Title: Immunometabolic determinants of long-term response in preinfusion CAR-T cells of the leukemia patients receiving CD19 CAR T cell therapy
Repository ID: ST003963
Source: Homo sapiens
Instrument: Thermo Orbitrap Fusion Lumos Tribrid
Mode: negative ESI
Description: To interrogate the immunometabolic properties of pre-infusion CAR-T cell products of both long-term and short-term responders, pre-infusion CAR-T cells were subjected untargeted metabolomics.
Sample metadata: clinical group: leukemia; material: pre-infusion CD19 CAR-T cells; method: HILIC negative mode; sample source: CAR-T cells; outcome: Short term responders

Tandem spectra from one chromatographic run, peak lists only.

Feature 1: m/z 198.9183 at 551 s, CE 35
#m/z	Height [%]
59.0135	4
78.9588	100

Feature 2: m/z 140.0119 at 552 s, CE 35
#m/z	Height [%]
78.9588	100

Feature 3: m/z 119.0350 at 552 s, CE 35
#m/z	Height [%]
59.0135	100

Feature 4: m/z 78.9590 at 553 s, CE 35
#m/z	Height [%]
62.9638	4
78.9587	100

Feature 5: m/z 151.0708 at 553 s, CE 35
#m/z	Height [%]
59.0135	8
86.0510	28
88.0667	100
89.0210	7
106.0773	83
123.0559	4
151.0703	26

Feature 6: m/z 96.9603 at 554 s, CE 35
#m/z	Height [%]
78.9587	100
96.9597	5

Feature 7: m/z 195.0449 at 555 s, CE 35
#m/z	Height [%]
60.0532	10
61.0594	9
78.9588	69
87.0419	11
88.0149	32
88.0481	34
89.0211	70
89.0544	17
90.0274	12
96.9694	95
112.0149	41
113.0211	100
114.0273	72
132.0380	7
176.9357	4
195.0447	21

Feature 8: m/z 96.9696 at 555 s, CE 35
#m/z	Height [%]
78.9587	100
96.9692	8

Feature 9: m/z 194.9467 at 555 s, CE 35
#m/z	Height [%]
60.0531	10
61.0594	8
78.9588	72
87.0418	11
88.0148	32
88.0481	33
89.0211	69
89.0543	16
90.0273	12
96.9693	100
112.0148	41
113.0211	100
114.0273	73
132.0379	8
176.9357	4

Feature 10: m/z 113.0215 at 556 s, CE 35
#m/z	Height [%]
68.9954	100

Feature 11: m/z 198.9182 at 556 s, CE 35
#m/z	Height [%]
78.9588	100

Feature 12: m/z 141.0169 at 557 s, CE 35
#m/z	Height [%]
59.0135	100

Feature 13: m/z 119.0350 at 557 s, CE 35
#m/z	Height [%]
59.0135	100

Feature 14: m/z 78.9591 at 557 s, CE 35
#m/z	Height [%]
62.9638	3
78.9587	100

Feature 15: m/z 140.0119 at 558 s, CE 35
#m/z	Height [%]
78.9588	100

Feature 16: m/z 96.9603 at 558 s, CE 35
#m/z	Height [%]
78.9588	100
79.9571	41
96.9599	90

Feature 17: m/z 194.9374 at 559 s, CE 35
#m/z	Height [%]
60.0531	9
61.0594	7
78.9588	36
87.0418	11
88.0148	29
88.0481	32
89.0211	66
89.0543	15
90.0273	11
96.9598	83
96.9693	48
112.0148	39
113.0210	100
114.0273	70
132.0379	7

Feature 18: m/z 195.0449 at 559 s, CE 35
#m/z	Height [%]
60.0532	9
61.0594	8
78.9588	33
87.0419	11
88.0149	32
88.0481	32
89.0211	68
89.0544	16
90.0274	12
96.9599	100
96.9693	48
112.0149	39
113.0211	99
114.0273	74
132.0380	7
195.0447	21

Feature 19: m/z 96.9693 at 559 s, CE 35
#m/z	Height [%]
78.9588	100
79.9570	58

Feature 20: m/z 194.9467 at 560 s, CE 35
#m/z	Height [%]
60.0532	9
61.0594	7
78.9588	26
87.0419	9
88.0149	26
88.0481	28
89.0211	59
89.0544	14
90.0274	10
96.9599	100
96.9693	36
112.0149	35
113.0211	91
114.0273	62
132.0379	7

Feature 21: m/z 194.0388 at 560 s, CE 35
#m/z	Height [%]
60.0531	4
78.9587	14
87.0418	11
88.0148	18
88.0481	8
89.0211	17
96.9597	100
96.9693	20
112.0147	27
113.0210	42
114.0272	7
134.0469	5
194.0378	7

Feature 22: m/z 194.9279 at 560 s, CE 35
#m/z	Height [%]
60.0532	9
61.0594	7
78.9588	32
87.0419	9
88.0149	30
88.0481	31
89.0211	65
89.0544	15
90.0274	12
96.9599	89
96.9693	43
112.0149	39
113.0211	100
114.0273	71
132.0380	7

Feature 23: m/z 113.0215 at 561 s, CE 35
#m/z	Height [%]
68.9955	100

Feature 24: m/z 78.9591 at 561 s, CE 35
#m/z	Height [%]
62.9639	4
78.9588	100

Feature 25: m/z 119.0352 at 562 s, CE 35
#m/z	Height [%]
59.0135	100

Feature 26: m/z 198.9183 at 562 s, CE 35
#m/z	Height [%]
59.0135	5
78.9588	100

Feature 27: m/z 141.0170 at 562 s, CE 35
#m/z	Height [%]
59.0136	100

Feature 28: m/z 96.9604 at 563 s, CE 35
#m/z	Height [%]
78.9587	100
79.9569	25
96.9597	58

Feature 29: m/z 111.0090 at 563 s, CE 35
#m/z	Height [%]
55.0187	6
67.0187	64
75.9779	5
85.0292	7
111.0085	100

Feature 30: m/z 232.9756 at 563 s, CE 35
#m/z	Height [%]
59.0137	100
78.9589	16
96.9695	12
154.9474	29
172.9576	12
188.9856	7
214.9138	99

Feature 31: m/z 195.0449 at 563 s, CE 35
#m/z	Height [%]
60.0531	10
61.0594	8
78.9588	40
87.0418	11
88.0148	32
88.0481	32
89.0211	68
89.0543	15
90.0273	11
96.9599	25
96.9693	56
112.0148	39
113.0211	100
114.0273	71
132.0379	7
195.0446	21

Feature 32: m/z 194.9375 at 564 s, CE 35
#m/z	Height [%]
60.0531	10
61.0594	8
78.9588	44
87.0418	11
88.0148	32
88.0481	33
89.0211	71
89.0544	16
90.0273	13
96.9599	19
96.9693	57
112.0148	39
113.0211	100
114.0273	73
132.0379	7

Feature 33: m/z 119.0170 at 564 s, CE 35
#m/z	Height [%]
59.0135	100

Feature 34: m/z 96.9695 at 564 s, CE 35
#m/z	Height [%]
78.9587	100
79.9570	15
96.9691	8

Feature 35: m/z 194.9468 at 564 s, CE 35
#m/z	Height [%]
60.0531	10
61.0594	8
78.9588	43
87.0418	10
88.0148	30
88.0481	33
89.0211	68
89.0543	14
90.0273	12
96.9599	16
96.9693	59
112.0149	40
113.0211	100
114.0273	71
132.0380	8

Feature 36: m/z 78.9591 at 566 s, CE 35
#m/z	Height [%]
62.9639	5
78.9588	100

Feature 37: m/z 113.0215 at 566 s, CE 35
#m/z	Height [%]
68.9955	100

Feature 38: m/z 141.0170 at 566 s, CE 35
#m/z	Height [%]
59.0135	100

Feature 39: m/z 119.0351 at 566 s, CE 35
#m/z	Height [%]
59.0136	100

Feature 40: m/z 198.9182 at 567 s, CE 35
#m/z	Height [%]
78.9588	100
